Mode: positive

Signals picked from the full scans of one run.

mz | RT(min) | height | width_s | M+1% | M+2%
239.966 | 2.67 | 7.0e3 | 17 | - | -
519.762 | 2.67 | 2.9e4 | 2 | 49 | -
509.236 | 2.67 | 1.1e4 | 3 | 50 | -
666.841 | 2.67 | 8.3e3 | 2 | 110 | -
352.475 | 2.67 | 5.5e3 | 2 | 62 | -
687.319 | 2.68 | 2.7e4 | 2 | 66 | -
544.751 | 2.68 | 1.3e4 | 2 | - | -
667.097 | 2.68 | 1.1e4 | 1 | 50 | -
471.198 | 2.68 | 7.0e3 | 2 | 81 | -
533.293 | 2.68 | 2.0e4 | 2 | - | -
376.159 | 2.68 | 5.4e3 | 3 | - | -
814.913 | 2.69 | 3.3e4 | 2 | 88 | -
474.255 | 2.69 | 6.7e3 | 2 | - | -
573.261 | 2.69 | 6.1e3 | 2 | - | -
272.183 | 2.69 | 6.0e3 | 2 | - | -
218.151 | 2.69 | 5.9e3 | 4 | - | -
400.486 | 2.69 | 5.5e3 | 2 | - | -
417.703 | 2.69 | 4.2e4 | 2 | - | -
556.265 | 2.69 | 3.4e4 | 2 | 17 | -
537.612 | 2.69 | 1.9e4 | 3 | 76 | -
409.724 | 2.69 | 1.5e4 | 2 | - | -
556.932 | 2.69 | 1.5e4 | 2 | - | -
419.248 | 2.69 | 1.4e4 | 2 | 18 | -
446.236 | 2.69 | 1.1e4 | 2 | 46 | -
426.937 | 2.69 | 8.1e3 | 2 | 47 | -
550.939 | 2.69 | 7.2e3 | 2 | - | -
413.455 | 2.69 | 7.1e3 | 2 | 77 | -
568.916 | 2.69 | 7.1e3 | 2 | 86 | -
578.315 | 2.69 | 7.0e3 | 2 | 56 | -
413.712 | 2.69 | 6.6e3 | 2 | - | -
628.836 | 2.69 | 6.2e3 | 2 | 76 | -
557.262 | 2.69 | 5.5e3 | 3 | - | -
246.170 | 2.70 | 3.0e4 | 2 | - | -
617.359 | 2.70 | 1.9e4 | 2 | 31 | -
672.348 | 2.70 | 1.3e4 | 3 | 82 | -
215.125 | 2.70 | 1.1e4 | 3 | - | -
427.193 | 2.70 | 8.0e3 | 2 | - | -
418.202 | 2.70 | 8.0e3 | 3 | - | -
833.887 | 2.70 | 7.6e3 | 3 | 88 | -
335.616 | 2.70 | 5.2e3 | 2 | - | -
948.208 | 2.70 | 1.4e4 | 2 | 91 | -
255.945 | 2.70 | 1.2e4 | 4 | - | -
575.299 | 2.70 | 7.9e3 | 2 | 74 | -
547.793 | 2.70 | 7.8e3 | 2 | - | -
766.354 | 2.70 | 6.5e3 | 3 | - | -
373.844 | 2.70 | 5.2e3 | 2 | 65 | -
758.973 | 2.71 | 3.9e4 | 2 | - | -
541.283 | 2.71 | 3.2e4 | 2 | 55 | -
758.770 | 2.71 | 3.1e4 | 2 | - | -
759.173 | 2.71 | 3.1e4 | 2 | - | -
777.883 | 2.71 | 2.5e4 | 2 | 50 | -
437.866 | 2.71 | 1.8e4 | 2 | 65 | -
948.461 | 2.71 | 1.8e4 | 2 | - | -
759.369 | 2.71 | 1.7e4 | 2 | - | -
777.633 | 2.71 | 1.6e4 | 2 | 150 | -
147.091 | 2.71 | 1.4e4 | 4 | 12 | -
758.568 | 2.71 | 1.4e4 | 2 | 67 | -
766.568 | 2.71 | 9.4e3 | 2 | - | -
948.959 | 2.71 | 9.1e3 | 2 | - | -
328.653 | 2.71 | 8.9e3 | 2 | 29 | -
365.536 | 2.71 | 8.6e3 | 2 | - | -
947.957 | 2.71 | 7.6e3 | 2 | - | -
330.201 | 2.71 | 5.6e3 | 2 | - | -
328.905 | 2.71 | 5.5e3 | 2 | - | -
787.364 | 2.71 | 5.3e3 | 2 | - | -
549.750 | 2.71 | 9.0e3 | 1 | 73 | -
379.484 | 2.72 | 6.1e3 | 2 | 58 | -
698.374 | 2.72 | 5.7e3 | 2 | - | -
511.759 | 2.72 | 9.5e3 | 2 | - | -
465.922 | 2.72 | 6.9e3 | 2 | - | -
516.307 | 2.73 | 2.8e4 | 2 | 49 | -
573.303 | 2.73 | 1.1e4 | 2 | - | -
511.507 | 2.73 | 8.5e3 | 2 | 59 | -
578.800 | 2.73 | 7.7e3 | 2 | 65 | -
357.191 | 2.73 | 5.4e3 | 2 | 46 | -
428.185 | 2.73 | 1.8e4 | 2 | 63 | -
641.771 | 2.73 | 9.2e3 | 2 | 69 | -
524.608 | 2.73 | 6.9e3 | 2 | 91 | -
321.392 | 2.73 | 6.1e3 | 2 | 42 | -
591.808 | 2.74 | 2.4e4 | 2 | 59 | -
585.266 | 2.74 | 2.2e4 | 2 | 54 | -
332.217 | 2.74 | 1.8e4 | 2 | - | -
491.928 | 2.74 | 9.7e3 | 3 | 98 | -
339.695 | 2.74 | 7.6e3 | 2 | - | -
407.865 | 2.74 | 6.5e3 | 2 | - | -
273.951 | 2.74 | 5.8e3 | 10 | - | -
403.499 | 2.74 | 5.2e3 | 2 | - | -
478.237 | 2.74 | 3.7e4 | 2 | 57 | -
478.487 | 2.74 | 3.6e4 | 2 | - | -
413.885 | 2.74 | 3.6e4 | 2 | 64 | -
670.843 | 2.74 | 2.2e4 | 2 | 68 | -
448.236 | 2.74 | 1.8e4 | 2 | - | -
637.316 | 2.74 | 1.5e4 | 2 | 107 | -
460.213 | 2.74 | 1.3e4 | 2 | 77 | -
620.321 | 2.74 | 1.3e4 | 2 | 67 | -
478.988 | 2.74 | 8.8e3 | 2 | - | -
426.531 | 2.74 | 8.4e3 | 2 | 61 | -
490.776 | 2.74 | 6.0e3 | 3 | - | -
345.414 | 2.74 | 5.9e3 | 2 | - | -
456.686 | 2.75 | 3.6e4 | 2 | 38 | -
874.411 | 2.75 | 2.7e4 | 2 | - | -
304.793 | 2.75 | 1.1e4 | 2 | 54 | -
437.711 | 2.75 | 9.5e3 | 2 | - | -
448.698 | 2.75 | 8.4e3 | 2 | - | -
487.978 | 2.75 | 6.7e3 | 1 | - | -
475.655 | 2.75 | 6.3e3 | 2 | 46 | -
487.724 | 2.75 | 6.3e3 | 2 | - | -
400.588 | 2.75 | 5.5e3 | 2 | - | -
218.148 | 2.75 | 5.2e3 | 2 | - | -
437.234 | 2.75 | 3.7e4 | 2 | - | -
538.780 | 2.75 | 3.6e4 | 2 | - | -
538.533 | 2.75 | 3.2e4 | 2 | 70 | -
539.281 | 2.75 | 1.1e4 | 2 | - | -
431.025 | 2.75 | 9.3e3 | 2 | - | -
431.432 | 2.75 | 7.4e3 | 2 | - | -
506.272 | 2.75 | 6.4e3 | 3 | 61 | -
717.700 | 2.75 | 6.2e3 | 2 | 136 | -
378.512 | 2.75 | 5.7e3 | 2 | - | -
506.519 | 2.75 | 5.3e3 | 1 | - | -
432.280 | 2.76 | 4.1e4 | 2 | 17 | -
365.867 | 2.76 | 2.4e4 | 2 | - | -
548.290 | 2.76 | 1.8e4 | 2 | 53 | -
599.389 | 2.76 | 1.8e4 | 3 | 36 | -
415.251 | 2.76 | 1.3e4 | 2 | - | -
300.197 | 2.76 | 8.0e3 | 3 | - | -
627.328 | 2.76 | 6.5e3 | 2 | 63 | -
384.756 | 2.76 | 6.4e3 | 2 | - | -
576.802 | 2.76 | 5.6e3 | 2 | - | -
343.538 | 2.76 | 1.7e4 | 2 | 55 | -
450.656 | 2.76 | 1.4e4 | 2 | 38 | -
263.138 | 2.76 | 1.4e4 | 2 | - | -
418.554 | 2.76 | 1.1e4 | 2 | 69 | -
384.876 | 2.76 | 8.6e3 | 2 | - | -
343.871 | 2.76 | 8.6e3 | 2 | 42 | -
525.667 | 2.76 | 7.7e3 | 2 | - | -
862.363 | 2.76 | 7.6e3 | 2 | - | -
514.807 | 2.76 | 6.5e3 | 2 | 64 | -
326.170 | 2.76 | 5.3e3 | 2 | - | -
255.942 | 2.77 | 1.2e4 | 2 | - | -
343.131 | 2.77 | 1.0e4 | 2 | - | -
370.854 | 2.77 | 6.9e3 | 2 | - | -
526.067 | 2.77 | 6.8e3 | 2 | - | -
360.237 | 2.77 | 6.3e3 | 2 | - | -
218.151 | 2.77 | 6.1e3 | 15 | - | -
657.077 | 2.77 | 5.7e3 | 2 | 53 | -
508.271 | 2.77 | 5.3e3 | 2 | - | -
536.800 | 2.78 | 2.0e4 | 3 | 56 | -
356.686 | 2.78 | 1.4e4 | 2 | 44 | -
793.440 | 2.78 | 1.4e4 | 2 | 44 | -
277.802 | 2.78 | 1.2e4 | 2 | 58 | -
680.358 | 2.78 | 9.3e3 | 2 | 34 | -
425.713 | 2.78 | 8.9e3 | 3 | 42 | -
416.701 | 2.78 | 8.5e3 | 2 | - | -
544.628 | 2.78 | 9.8e3 | 2 | 85 | -
428.175 | 2.78 | 9.0e3 | 2 | 44 | -
817.398 | 2.78 | 7.0e3 | 2 | - | -
106.086 | 2.78 | 6.4e3 | 2 | - | -
593.320 | 2.78 | 5.6e3 | 2 | - | -
511.299 | 2.78 | 5.3e3 | 2 | - | -
663.885 | 2.79 | 2.3e4 | 2 | 30 | -
455.578 | 2.79 | 9.8e3 | 2 | - | -
495.765 | 2.79 | 7.8e3 | 2 | 61 | -
443.428 | 2.79 | 7.5e3 | 2 | - | -
443.826 | 2.79 | 6.7e3 | 1 | - | -
657.835 | 2.79 | 9.7e3 | 2 | 64 | -
328.222 | 2.80 | 6.0e3 | 2 | - | -
245.135 | 2.80 | 5.5e3 | 2 | - | -
520.257 | 2.80 | 3.1e4 | 2 | 52 | -
512.276 | 2.80 | 1.4e4 | 2 | 63 | -
539.230 | 2.80 | 1.0e4 | 2 | - | -
341.847 | 2.80 | 7.9e3 | 2 | 81 | -
609.814 | 2.80 | 6.0e3 | 2 | 57 | -
359.825 | 2.80 | 5.8e3 | 2 | 59 | -
501.517 | 2.80 | 5.7e3 | 2 | - | -
341.499 | 2.80 | 5.7e3 | 2 | - | -
314.067 | 2.81 | 2.3e4 | 2 | 12 | -
462.254 | 2.81 | 1.6e4 | 2 | - | -
447.602 | 2.81 | 1.4e4 | 3 | 57 | -
472.773 | 2.81 | 7.5e3 | 1 | 40 | -
443.933 | 2.81 | 6.6e3 | 1 | - | -
670.896 | 2.81 | 6.6e3 | 2 | 77 | -
530.756 | 2.81 | 2.2e4 | 2 | 77 | -
447.595 | 2.81 | 1.2e4 | 2 | 67 | -
575.309 | 2.81 | 6.4e3 | 2 | - | -
513.305 | 2.81 | 5.3e3 | 3 | 28 | -
406.676 | 2.82 | 2.5e4 | 2 | 40 | -
774.394 | 2.82 | 2.4e4 | 2 | 34 | -
469.259 | 2.82 | 7.9e3 | 3 | - | -
352.185 | 2.82 | 7.7e3 | 2 | - | -
443.467 | 2.82 | 7.0e3 | 2 | - | -
363.169 | 2.82 | 6.7e3 | 2 | 44 | -
578.307 | 2.82 | 4.2e4 | 2 | 99 | -
434.233 | 2.82 | 2.2e4 | 2 | - | -
433.982 | 2.82 | 2.0e4 | 2 | 59 | -
255.945 | 2.82 | 1.2e4 | 3 | - | -
429.480 | 2.82 | 1.0e4 | 2 | 50 | -
590.955 | 2.82 | 7.4e3 | 2 | 86 | -
443.720 | 2.82 | 7.4e3 | 2 | - | -
620.786 | 2.82 | 7.3e3 | 2 | - | -
772.415 | 2.82 | 6.5e3 | 3 | 39 | -
